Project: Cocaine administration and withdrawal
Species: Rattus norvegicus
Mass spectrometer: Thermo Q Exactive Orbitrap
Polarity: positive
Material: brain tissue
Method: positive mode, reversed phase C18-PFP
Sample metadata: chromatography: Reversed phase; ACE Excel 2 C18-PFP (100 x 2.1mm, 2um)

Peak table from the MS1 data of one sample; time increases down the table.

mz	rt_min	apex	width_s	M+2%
934.3	3.77	4.5e4	5	-
447.8	3.77	3.5e4	2	-
954.7	3.77	3.5e4	5	-
275.2	3.78	3.4e4	4	-
852.2	3.79	1.0e5	4	-
889.5	3.79	7.8e4	3	-
890.2	3.79	5.9e4	2	-
903.0	3.79	4.7e4	4	-
935.0	3.79	4.6e4	3	-
908.4	3.79	4.1e4	2	-
913.1	3.79	3.6e4	3	-
845.9	3.79	3.2e4	4	-
948.5	3.79	3.2e4	2	-
914.5	3.79	3.1e4	4	-
887.6	3.79	1.3e5	3	-
899.7	3.79	1.0e5	4	-
893.2	3.79	9.3e4	2	-
902.5	3.79	5.7e4	3	-
193.2	3.79	5.0e4	4	-
838.3	3.79	4.2e4	3	-
907.3	3.79	4.1e4	2	-
892.3	3.79	4.1e4	2	-
910.3	3.79	3.8e4	3	-
919.2	3.79	3.2e4	4	-
955.6	3.79	3.1e4	3	-
913.7	3.79	3.0e4	5	-
888.8	3.80	1.4e5	2	20
848.7	3.80	1.3e5	2	-
893.7	3.80	1.2e5	4	-
896.7	3.80	1.2e5	4	-
165.0	3.80	8.9e4	4	-
898.6	3.80	7.7e4	4	-
957.5	3.80	4.4e4	2	-
436.3	3.80	4.2e4	4	-
937.0	3.80	3.8e4	2	-
911.6	3.80	3.8e4	4	-
915.3	3.80	3.3e4	1	-
843.2	3.80	3.2e4	3	-
959.4	3.80	3.2e4	2	-
946.0	3.80	3.1e4	3	-
933.6	3.80	3.1e4	2	-
853.7	3.80	3.0e4	9	-
211.1	3.81	5.9e4	3	-
340.3	3.81	5.6e4	2	-
832.9	3.81	5.5e4	2	-
230.1	3.81	3.9e4	4	-
912.2	3.81	3.2e4	5	-
871.2	3.81	3.0e4	2	-
228.0	3.81	1.3e5	2	-
879.0	3.81	6.7e4	3	-
460.3	3.81	5.8e4	2	-
882.8	3.81	3.8e4	5	-
846.7	3.81	3.1e4	3	-
458.8	3.82	1.3e5	2	-
450.2	3.82	5.2e4	2	-
875.3	3.82	4.4e4	3	-
872.6	3.82	4.3e4	6	-
469.8	3.82	3.5e4	2	-
233.2	3.82	3.3e4	5	-
847.6	3.82	3.2e4	4	-
96.0	3.83	1.4e5	21	-
875.9	3.83	7.2e4	1	-
351.0	3.83	4.6e4	2	-
657.2	3.83	3.4e4	4	-
333.2	3.83	7.8e4	2	-
858.4	3.83	6.8e4	1	-
317.2	3.83	6.1e4	2	-
875.0	3.83	4.2e4	3	-
929.8	3.83	3.8e4	6	-
316.3	3.83	3.4e4	3	-
819.0	3.83	3.4e4	3	-
455.4	3.84	9.5e4	2	-
189.1	3.84	8.2e4	2	-
857.4	3.84	7.0e4	2	-
779.7	3.84	6.6e4	3	-
714.9	3.84	5.5e4	4	-
952.5	3.84	4.9e4	2	-
305.3	3.84	4.3e4	3	-
374.3	3.85	4.5e4	2	-
716.4	3.85	3.5e4	5	-
157.2	3.85	3.3e4	3	-
403.1	3.85	3.3e4	5	-
404.2	3.85	3.2e4	3	-
626.0	3.86	1.3e5	2	-
303.2	3.86	1.3e5	2	-
352.1	3.86	1.3e5	2	-
334.2	3.86	1.2e5	3	-
628.3	3.86	8.1e4	3	27
716.8	3.86	6.8e4	3	-
620.7	3.86	6.0e4	2	-
325.3	3.86	5.6e4	3	-
304.1	3.86	4.8e4	3	-
629.1	3.86	4.4e4	3	-
496.1	3.86	3.5e4	3	-
926.4	3.86	3.5e4	5	-
134.2	3.86	3.3e4	4	-
324.3	3.87	1.1e5	2	-
95.5	3.87	8.5e4	5	-
480.7	3.87	7.9e4	2	-
401.1	3.87	7.1e4	2	-
402.1	3.87	6.5e4	2	-
410.2	3.87	6.2e4	2	-
472.3	3.87	5.9e4	2	-
481.4	3.87	5.5e4	1	-
624.1	3.87	5.0e4	2	-
634.7	3.87	4.6e4	2	-
412.3	3.87	4.2e4	2	-
965.9	3.87	4.1e4	4	-
497.1	3.87	3.9e4	3	-
403.9	3.87	3.5e4	2	-
391.1	3.87	3.1e4	3	-
849.9	3.88	1.1e5	2	-
725.1	3.88	6.1e4	3	-
650.5	3.88	5.9e4	4	-
861.5	3.88	3.8e4	2	-
656.2	3.88	3.6e4	3	-
408.1	3.88	3.4e4	2	-
387.2	3.88	3.0e4	3	-
335.2	3.88	4.0e4	5	-
222.1	3.89	5.9e4	4	-
889.4	3.89	3.8e4	4	-
526.4	3.89	3.7e4	3	-
221.3	3.89	3.6e4	4	-
572.5	3.89	3.4e4	4	-
735.3	3.89	3.2e4	2	-
173.1	3.90	1.1e5	5	-
190.1	3.90	6.3e4	4	-
888.6	3.90	3.9e4	4	-
455.4	3.90	5.8e4	3	-
846.6	3.91	1.1e5	3	-
502.9	3.91	8.4e4	2	-
494.3	3.91	4.9e4	2	-
672.6	3.91	3.0e4	3	-
863.2	3.91	3.0e4	4	-
306.2	3.92	1.4e5	2	15
833.1	3.92	9.6e4	3	-
845.8	3.92	9.2e4	3	-
832.5	3.92	7.3e4	3	-
848.9	3.92	7.0e4	3	-
838.9	3.92	6.9e4	3	-
224.1	3.92	5.2e4	3	-
843.5	3.92	4.8e4	6	-
819.4	3.92	3.4e4	2	-
869.4	3.92	3.4e4	3	-
973.7	3.92	3.1e4	3	-
284.0	3.92	3.0e4	3	-
294.2	3.92	9.3e4	2	-
836.8	3.92	6.8e4	3	-
842.8	3.92	6.5e4	4	-
970.2	3.92	6.4e4	2	-
848.3	3.92	6.0e4	3	-
847.2	3.92	4.2e4	3	-
912.0	3.92	3.5e4	5	-
854.6	3.92	3.3e4	7	-
293.0	3.93	1.4e5	2	-
212.0	3.93	1.3e5	2	-
159.2	3.93	6.6e4	6	-
898.6	3.93	6.4e4	4	-
164.1	3.93	6.3e4	16	-
797.1	3.93	5.1e4	4	-
969.2	3.93	4.7e4	3	-
799.1	3.93	4.5e4	2	-
916.7	3.93	4.1e4	3	-
813.7	3.93	4.0e4	3	-
979.4	3.93	3.9e4	3	-
191.2	3.93	3.7e4	3	-
978.1	3.93	3.5e4	3	-
985.7	3.93	3.4e4	3	-
868.4	3.93	3.4e4	2	-
990.5	3.93	3.4e4	4	-
835.3	3.93	3.3e4	5	-
897.1	3.93	3.3e4	3	-
907.7	3.93	3.1e4	4	-
298.2	3.93	3.0e4	2	-
801.3	3.93	3.0e4	4	-
996.6	3.93	3.0e4	2	-
204.5	3.94	8.1e4	3	-
972.2	3.94	6.5e4	3	-
895.1	3.94	6.4e4	2	-
972.8	3.94	6.4e4	3	-
810.8	3.94	6.4e4	2	-
964.1	3.94	5.5e4	3	-
976.2	3.94	5.4e4	2	-
839.8	3.94	4.1e4	4	-
147.1	3.95	8.9e4	7	-
524.9	3.95	6.5e4	2	-
968.2	3.95	4.7e4	4	-
516.3	3.95	3.9e4	3	-
469.2	3.95	3.7e4	3	-
974.3	3.95	3.1e4	4	-
987.4	3.95	8.1e4	2	-
841.4	3.95	6.8e4	3	-
317.2	3.95	5.8e4	2	-
893.3	3.95	5.6e4	2	-
901.0	3.95	5.2e4	4	-
318.2	3.95	4.9e4	3	-
526.3	3.95	4.3e4	2	-
851.5	3.95	4.1e4	5	-
936.3	3.95	3.5e4	2	-
203.1	3.96	7.1e4	3	-
903.0	3.96	6.3e4	3	-
146.2	3.96	6.1e4	29	-
986.5	3.96	5.9e4	3	-
305.1	3.96	5.2e4	2	-
963.7	3.96	4.5e4	5	-
900.2	3.96	4.2e4	1	-
905.7	3.96	3.9e4	2	-
858.7	3.96	3.8e4	2	-
225.1	3.96	3.7e4	3	-
852.4	3.96	3.7e4	5	-
830.4	3.96	3.4e4	5	-
824.5	3.96	3.2e4	3	-
887.7	3.96	3.1e4	3	-
842.0	3.97	5.7e4	5	-
836.1	3.97	4.6e4	4	-
865.4	3.97	4.5e4	4	-
917.9	3.97	3.0e4	5	-
853.5	3.97	3.8e4	3	-
548.6	3.98	5.1e4	3	-
538.2	3.98	3.9e4	2	-
242.1	3.98	3.7e4	3	-
148.2	3.98	3.5e4	91	-
546.9	3.99	8.0e4	2	-
548.2	3.99	3.3e4	3	-
298.2	4.00	4.3e4	2	-
244.1	4.00	3.2e4	3	-
299.2	4.00	3.0e4	3	-
374.3	4.01	4.3e4	3	-
768.4	4.02	1.2e5	2	-
773.9	4.02	1.1e5	2	-
568.9	4.02	9.7e4	2	-
560.4	4.02	4.8e4	2	-
570.3	4.02	4.5e4	2	-
775.4	4.02	4.3e4	3	-
789.8	4.02	4.0e4	3	-
786.1	4.02	3.9e4	3	-
428.3	4.02	3.5e4	3	-
936.3	4.02	3.1e4	3	-
802.6	4.02	3.1e4	2	-
391.1	4.03	6.7e4	2	-
776.1	4.03	6.1e4	3	-
334.2	4.03	4.0e4	2	-
782.7	4.03	3.2e4	4	-
952.3	4.04	4.9e4	2	-
957.7	4.04	9.4e4	3	-
959.2	4.04	4.8e4	3	-
936.8	4.04	4.5e4	3	-
599.4	4.05	1.2e5	3	-
957.3	4.05	6.4e4	3	-
951.6	4.05	4.0e4	3	-
582.4	4.05	3.8e4	3	-
125.2	4.05	3.6e4	83	-
405.7	4.06	9.7e4	2	-
592.3	4.06	3.6e4	2	-
764.1	4.07	4.4e4	3	-
363.1	4.07	4.2e4	2	-
591.2	4.07	4.0e4	3	-
870.5	4.07	3.9e4	5	-
907.2	4.07	4.1e4	3	-
816.5	4.07	4.1e4	3	-
807.8	4.07	4.0e4	6	-
849.8	4.07	3.5e4	5	-
815.6	4.07	3.2e4	3	-
161.1	4.08	8.2e4	4	-
129.2	4.08	7.3e4	3	-
815.9	4.08	5.4e4	3	-
807.3	4.08	4.3e4	4	-
300.2	4.08	3.8e4	4	-
764.5	4.08	3.5e4	3	-
975.2	4.09	8.7e4	2	-
907.5	4.09	5.2e4	2	-
420.9	4.09	3.6e4	2	-
422.0	4.09	3.6e4	2	-
854.4	4.09	3.2e4	4	-
409.1	4.09	3.2e4	3	-
420.3	4.09	1.3e5	2	-
612.8	4.09	3.5e4	2	-
194.2	4.10	5.0e4	5	-
326.1	4.10	4.4e4	5	-
156.1	4.10	4.0e4	3	-
302.2	4.10	3.9e4	3	-
331.2	4.10	3.8e4	6	-
194.5	4.11	9.1e4	3	-
211.2	4.11	8.0e4	3	-
908.1	4.11	7.6e4	4	-
208.1	4.11	3.7e4	8	-
858.5	4.12	6.3e4	3	-
635.0	4.12	3.9e4	3	-
295.2	4.12	3.0e4	3	-
643.6	4.12	1.4e5	2	-
915.5	4.12	8.0e4	3	-
913.4	4.12	5.4e4	5	-
429.3	4.12	3.9e4	3	-
853.3	4.12	3.7e4	3	-
889.8	4.12	3.3e4	4	-
858.1	4.12	3.1e4	6	-
981.2	4.13	1.3e5	3	27
916.3	4.13	1.2e5	4	-
927.3	4.13	8.0e4	4	-
989.1	4.13	7.4e4	3	-
929.3	4.13	6.3e4	3	-
912.5	4.13	5.0e4	1	-
923.7	4.13	4.4e4	3	-
994.2	4.13	4.1e4	3	-
826.2	4.13	3.5e4	6	-
862.1	4.13	3.5e4	4	-
871.1	4.13	3.2e4	5	-
945.5	4.13	3.1e4	3	-
926.9	4.14	8.8e4	2	-
910.5	4.14	8.3e4	3	-
995.5	4.14	7.1e4	4	-
929.0	4.14	6.9e4	4	-
881.4	4.14	6.7e4	6	-
914.6	4.14	6.3e4	3	-
994.7	4.14	5.5e4	4	-
891.5	4.14	5.0e4	4	-
997.9	4.14	4.7e4	2	-
984.0	4.14	4.7e4	2	-
923.3	4.14	4.6e4	6	-
834.8	4.14	4.4e4	4	-
993.6	4.14	4.1e4	2	-
952.8	4.14	3.7e4	6	-
911.9	4.14	3.4e4	3	-
861.2	4.14	3.3e4	4	-
903.4	4.14	3.1e4	6	-
889.0	4.14	3.1e4	8	-
745.3	4.14	3.0e4	3	-
955.7	4.15	8.5e4	3	-
894.8	4.15	7.5e4	3	30
914.3	4.15	7.0e4	4	-
893.8	4.15	5.8e4	3	-
935.0	4.15	4.4e4	2	-
921.5	4.15	4.4e4	4	-
882.0	4.15	4.2e4	3	-
438.4	4.15	3.8e4	3	-
830.1	4.15	3.6e4	3	-
665.5	4.15	1.1e5	2	16
346.3	4.15	5.3e4	2	-
843.5	4.15	5.3e4	2	-
892.5	4.15	4.9e4	4	-
347.3	4.15	4.6e4	2	-
900.6	4.15	3.2e4	5	-
444.0	4.15	3.0e4	3	-
214.1	4.16	4.1e4	6	-
298.2	4.16	3.7e4	3	-
842.6	4.16	3.6e4	7	-
963.8	4.17	3.1e4	3	-
453.1	4.17	6.0e4	2	-
362.3	4.17	3.0e4	5	-
458.6	4.18	6.5e4	3	-
447.3	4.18	4.9e4	3	-
466.2	4.18	4.4e4	2	-
942.6	4.19	5.7e4	3	-
884.7	4.19	5.3e4	4	-
458.8	4.19	4.7e4	3	-
818.9	4.19	3.2e4	3	-
890.9	4.19	3.0e4	3	-
827.2	4.20	8.6e4	2	-
821.1	4.20	8.0e4	2	-
824.2	4.20	6.7e4	3	-
887.3	4.20	6.4e4	3	-
876.4	4.20	5.4e4	2	-
839.7	4.20	4.2e4	1	-
820.0	4.20	3.8e4	3	-
836.1	4.20	3.6e4	6	-
829.2	4.20	3.5e4	5	-
837.4	4.20	3.4e4	4	-
875.4	4.20	3.2e4	5	-
814.2	4.20	1.0e5	1	-
826.5	4.20	5.9e4	4	-
473.4	4.20	5.4e4	3	-
480.6	4.20	5.1e4	1	-
823.7	4.20	4.2e4	3	-
474.4	4.20	3.5e4	3	-
894.0	4.20	3.3e4	3	-
890.1	4.20	3.2e4	3	-
286.3	4.21	7.4e4	3	-
287.3	4.21	4.4e4	3	-
886.7	4.21	4.2e4	7	-
885.9	4.21	3.9e4	5	-
946.4	4.21	3.6e4	3	-
462.1	4.21	3.5e4	3	-
467.9	4.21	3.4e4	3	-
871.9	4.22	7.9e4	4	-
882.5	4.22	4.9e4	4	-
869.3	4.22	4.7e4	6	-
952.6	4.22	3.9e4	3	-
285.3	4.22	3.9e4	5	-
937.9	4.22	1.4e5	2	-
294.3	4.22	6.5e4	2	-
495.5	4.22	5.8e4	3	-
939.2	4.22	5.4e4	6	-
941.4	4.22	4.8e4	2	-
330.3	4.22	4.4e4	2	-
847.7	4.22	4.4e4	4	-
936.9	4.22	3.5e4	3	-
391.1	4.22	3.3e4	3	-
951.5	4.22	3.2e4	3	-
939.6	4.23	1.1e5	4	-
488.1	4.23	7.5e4	3	-
